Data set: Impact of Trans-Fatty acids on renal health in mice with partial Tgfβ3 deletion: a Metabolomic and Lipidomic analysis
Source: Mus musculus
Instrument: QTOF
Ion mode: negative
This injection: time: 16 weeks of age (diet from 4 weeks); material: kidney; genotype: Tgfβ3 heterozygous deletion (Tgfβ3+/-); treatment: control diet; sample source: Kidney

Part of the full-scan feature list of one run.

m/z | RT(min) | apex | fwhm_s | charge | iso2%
221.155 | 1.05 | 2.8e3 | 5 | - | -
564.292 | 1.05 | 1.7e3 | 17 | - | -
128.933 | 1.05 | 1.6e3 | 30 | - | -
243.864 | 1.05 | 1.3e3 | 14 | - | -
295.189 | 1.05 | 1.1e3 | 8 | - | -
267.111 | 1.05 | 1.1e3 | 5 | - | -
365.164 | 1.06 | 5.2e3 | 5 | 1 | -
152.904 | 1.06 | 5.2e3 | 66 | - | -
1001.248 | 1.06 | 3.2e3 | 6 | 1 | 31
126.936 | 1.06 | 2.5e3 | 26 | - | -
196.894 | 1.06 | 1.7e3 | 55 | - | -
381.231 | 1.06 | 1.7e3 | 32 | - | -
523.268 | 1.06 | 1.6e3 | 11 | 1 | -
164.928 | 1.06 | 1.6e3 | 81 | - | -
490.257 | 1.06 | 1.2e3 | 14 | - | -
293.211 | 1.08 | 2.9e3 | 15 | 1 | -
211.134 | 1.08 | 2.6e3 | 11 | - | -
347.093 | 1.10 | 3.6e3 | 13 | - | -
435.102 | 1.10 | 2.8e3 | 6 | - | -
538.258 | 1.10 | 2.3e3 | 8 | - | -
514.258 | 1.10 | 2.0e3 | 10 | - | -
237.116 | 1.10 | 1.4e3 | 5 | - | -
1047.936 | 1.10 | 1.3e3 | 39 | - | -
156.997 | 1.11 | 2.6e3 | 51 | - | -
571.268 | 1.11 | 1.9e3 | 10 | - | -
476.242 | 1.11 | 1.8e3 | 16 | - | -
158.943 | 1.11 | 1.5e3 | 54 | - | -
474.227 | 1.11 | 1.2e3 | 9 | - | -
341.181 | 1.11 | 1.2e3 | 15 | - | -
340.159 | 1.13 | 2.7e3 | 5 | - | -
578.310 | 1.13 | 1.4e3 | 14 | - | -
479.264 | 1.13 | 1.3e3 | 16 | - | -
391.249 | 1.13 | 1.3e3 | 13 | - | -
480.970 | 1.15 | 2.3e3 | 15 | - | -
61.989 | 1.15 | 1.9e3 | 41 | - | -
249.152 | 1.15 | 1.4e3 | 10 | - | -
371.281 | 1.15 | 1.2e3 | 9 | - | -
367.249 | 1.16 | 3.0e3 | 13 | 1 | -
580.326 | 1.16 | 2.9e3 | 19 | 1 | -
620.321 | 1.16 | 1.7e3 | 21 | - | -
291.197 | 1.16 | 1.6e3 | 8 | - | -
407.281 | 1.16 | 1.4e3 | 5 | - | -
254.981 | 1.18 | 4.0e3 | 5 | - | -
456.149 | 1.18 | 2.9e3 | 8 | 1 | -
628.326 | 1.18 | 2.7e3 | 18 | 1 | -
379.212 | 1.18 | 2.4e3 | 10 | - | -
427.194 | 1.18 | 1.6e3 | 7 | - | -
498.227 | 1.18 | 1.3e3 | 5 | - | -
401.194 | 1.18 | 1.1e3 | 10 | - | -
516.274 | 1.20 | 5.7e3 | 12 | 1 | -
325.238 | 1.20 | 1.7e3 | 7 | - | -
387.287 | 1.20 | 1.3e3 | 6 | - | -
313.237 | 1.21 | 4.1e3 | 10 | 1 | -
295.138 | 1.21 | 1.4e3 | 10 | - | -
622.335 | 1.23 | 1.1e3 | 21 | - | -
164.896 | 1.23 | 1.1e3 | 240 | - | -
492.274 | 1.25 | 4.2e3 | 11 | 1 | -
494.289 | 1.26 | 4.0e3 | 7 | 1 | -
604.326 | 1.26 | 2.0e3 | 18 | 1 | -
530.968 | 1.26 | 1.8e3 | 14 | - | -
983.993 | 1.26 | 1.8e3 | 142 | - | -
359.223 | 1.30 | 3.7e3 | 16 | - | -
413.254 | 1.30 | 1.3e3 | 13 | - | -
267.196 | 1.31 | 3.6e3 | 8 | 1 | -
415.270 | 1.31 | 3.0e3 | 8 | 1 | -
279.197 | 1.31 | 1.4e3 | 9 | - | -
582.340 | 1.33 | 1.2e3 | 13 | - | -
360.226 | 1.35 | 1.1e3 | 26 | - | -
385.223 | 1.36 | 1.9e3 | 5 | - | -
411.080 | 1.38 | 1.2e3 | 8 | - | -
142.897 | 1.38 | 1.2e3 | 107 | - | -
1186.150 | 1.40 | 4.4e3 | 6 | 1 | 13
98.956 | 1.40 | 4.2e3 | 94 | - | -
333.135 | 1.40 | 3.3e3 | 7 | - | -
350.126 | 1.40 | 2.8e3 | 7 | - | -
95.953 | 1.40 | 1.4e3 | 8 | - | -
337.238 | 1.41 | 2.3e3 | 16 | - | -
514.258 | 1.41 | 1.7e3 | 8 | 1 | -
733.398 | 1.41 | 1.7e3 | 6 | 1 | -
315.254 | 1.43 | 3.8e3 | 7 | 1 | -
414.233 | 1.45 | 1.3e3 | 6 | - | -
361.238 | 1.45 | 1.3e3 | 17 | - | -
180.988 | 1.46 | 2.7e3 | 28 | - | -
417.286 | 1.48 | 1.2e3 | 11 | - | -
644.959 | 1.48 | 1.2e3 | 12 | - | -
580.964 | 1.50 | 1.6e3 | 17 | - | -
279.233 | 1.51 | 1.3e3 | 8 | - | -
538.259 | 1.53 | 2.0e3 | 8 | 1 | -
439.142 | 1.53 | 1.3e3 | 7 | - | -
1230.177 | 1.56 | 1.2e3 | 6 | - | -
917.520 | 1.58 | 3.7e3 | 6 | 1 | -
323.169 | 1.58 | 2.6e3 | 18 | 1 | -
271.228 | 1.60 | 3.3e3 | 7 | 1 | -
682.055 | 1.60 | 2.2e3 | 21 | 1 | 22
485.140 | 1.60 | 1.7e3 | 19 | 1 | -
341.211 | 1.60 | 1.6e3 | 8 | - | -
317.213 | 1.61 | 2.8e3 | 7 | 1 | -
650.065 | 1.61 | 1.4e3 | 10 | - | -
186.937 | 1.61 | 1.3e3 | 67 | - | -
277.217 | 1.63 | 3.1e3 | 6 | 1 | -
363.216 | 1.63 | 2.0e3 | 6 | - | -
440.151 | 1.65 | 4.5e3 | 6 | 1 | -
411.198 | 1.65 | 2.4e3 | 6 | 1 | -
395.153 | 1.65 | 2.0e3 | 7 | 1 | -
385.199 | 1.65 | 1.9e3 | 6 | - | -
248.081 | 1.66 | 3.3e3 | 53 | - | -
277.185 | 1.66 | 2.2e3 | 8 | - | -
492.354 | 1.66 | 1.6e3 | 5 | - | -
512.319 | 1.66 | 1.4e3 | 6 | - | -
144.103 | 1.66 | 1.2e3 | 5 | - | -
444.333 | 1.70 | 1.8e3 | 6 | - | -
248.583 | 1.71 | 1.5e3 | 30 | - | -
379.157 | 1.73 | 2.4e3 | 7 | - | -
184.003 | 1.73 | 2.0e3 | 57 | - | -
301.218 | 1.73 | 1.7e3 | 17 | - | -
235.925 | 1.73 | 1.3e3 | 45 | - | -
183.012 | 1.75 | 5.0e3 | 8 | 1 | -
529.306 | 1.75 | 3.4e3 | 7 | 1 | -
197.028 | 1.75 | 3.0e3 | 13 | - | -
399.226 | 1.75 | 2.2e3 | 10 | - | -
573.332 | 1.75 | 2.1e3 | 6 | - | -
464.152 | 1.75 | 1.3e3 | 11 | - | -
343.228 | 1.76 | 5.7e3 | 17 | 1 | 12
617.357 | 1.76 | 1.3e3 | 7 | - | -
328.185 | 1.76 | 1.3e3 | 19 | - | -
360.222 | 1.78 | 1.8e3 | 7 | - | -
180.900 | 1.78 | 1.7e3 | 57 | - | -
498.262 | 1.78 | 1.6e3 | 6 | - | -
310.965 | 1.78 | 1.4e3 | 29 | - | -
180.920 | 1.78 | 1.3e3 | 84 | - | -
129.881 | 1.78 | 1.1e3 | 85 | - | -
239.905 | 1.83 | 1.2e3 | 30 | - | -
323.190 | 1.85 | 1.2e3 | 6 | - | -
442.166 | 1.86 | 2.0e3 | 11 | 1 | -
281.249 | 1.88 | 3.0e3 | 7 | - | -
413.213 | 1.88 | 1.5e3 | 14 | - | -
330.031 | 1.90 | 1.5e3 | 62 | - | -
512.299 | 1.90 | 1.2e3 | 8 | - | -
619.289 | 1.91 | 2.0e3 | 7 | 1 | -
361.167 | 1.91 | 1.4e3 | 7 | - | -
600.352 | 1.91 | 1.4e3 | 6 | 1 | -
357.027 | 1.91 | 1.4e3 | 132 | - | -
459.276 | 1.93 | 1.9e3 | 7 | 1 | -
398.236 | 1.93 | 1.5e3 | 6 | - | -
221.947 | 1.95 | 1.5e3 | 38 | - | -
211.021 | 1.96 | 1.3e3 | 84 | - | -
229.011 | 1.96 | 1.2e3 | 47 | - | -
291.200 | 1.98 | 2.0e3 | 8 | - | -
102.934 | 1.98 | 1.1e3 | 62 | - | -
321.243 | 2.00 | 1.6e3 | 10 | - | -
531.273 | 2.01 | 5.3e3 | 8 | 1 | -
373.955 | 2.01 | 4.3e3 | 119 | 1 | -
386.237 | 2.01 | 3.7e3 | 6 | 1 | -
317.212 | 2.01 | 2.1e3 | 7 | - | -
566.311 | 2.03 | 1.3e3 | 7 | - | -
253.217 | 2.03 | 1.1e3 | 9 | - | -
410.238 | 2.05 | 2.3e3 | 7 | 1 | -
328.957 | 2.05 | 2.0e3 | 112 | - | -
580.326 | 2.05 | 1.7e3 | 7 | - | -
554.289 | 2.05 | 1.5e3 | 8 | - | -
235.925 | 2.06 | 1.6e3 | 35 | - | -
824.458 | 2.06 | 1.5e3 | 50 | 1 | -
484.305 | 2.06 | 1.3e3 | 5 | - | -
744.953 | 2.06 | 1.3e3 | 24 | - | -
183.012 | 2.08 | 4.0e3 | 8 | - | -
393.172 | 2.08 | 3.4e3 | 8 | 1 | -
657.370 | 2.08 | 2.0e3 | 7 | 1 | -
471.115 | 2.08 | 1.3e3 | 7 | - | -
410.162 | 2.08 | 1.3e3 | 6 | - | -
445.259 | 2.08 | 1.2e3 | 10 | - | -
375.951 | 2.10 | 2.0e3 | 109 | - | -
623.256 | 2.11 | 1.3e3 | 16 | - | -
538.315 | 2.13 | 4.3e3 | 11 | 1 | -
343.229 | 2.13 | 1.9e3 | 9 | - | -
752.403 | 2.13 | 1.3e3 | 17 | - | -
600.202 | 2.16 | 5.0e3 | 8 | 1 | -
598.255 | 2.16 | 3.6e3 | 7 | 1 | -
552.310 | 2.16 | 3.3e3 | 8 | 1 | -
599.196 | 2.16 | 2.0e3 | 6 | - | -
214.048 | 2.16 | 1.7e3 | 6 | - | -
1025.561 | 2.16 | 1.6e3 | 4 | - | -
1001.562 | 2.16 | 1.3e3 | 5 | - | -
641.206 | 2.16 | 1.3e3 | 6 | - | -
279.233 | 2.18 | 3.2e3 | 10 | - | -
645.201 | 2.18 | 3.0e3 | 7 | 1 | -
784.427 | 2.18 | 1.7e3 | 14 | 1 | 33
616.301 | 2.20 | 1.6e3 | 8 | - | -
505.313 | 2.20 | 1.6e3 | 10 | - | -
626.366 | 2.20 | 1.5e3 | 7 | - | -
528.310 | 2.21 | 4.4e3 | 8 | 1 | -
687.337 | 2.21 | 3.5e3 | 8 | 1 | -
299.259 | 2.21 | 2.6e3 | 11 | - | -
628.326 | 2.21 | 1.8e3 | 12 | 1 | 40
656.319 | 2.21 | 1.5e3 | 8 | - | -
640.300 | 2.21 | 1.3e3 | 9 | - | -
709.252 | 2.21 | 1.2e3 | 21 | 1 | -
698.388 | 2.23 | 3.6e3 | 8 | 1 | -
768.428 | 2.23 | 2.0e3 | 29 | - | -
798.438 | 2.23 | 1.1e3 | 31 | - | -
701.353 | 2.25 | 2.9e3 | 7 | 1 | -
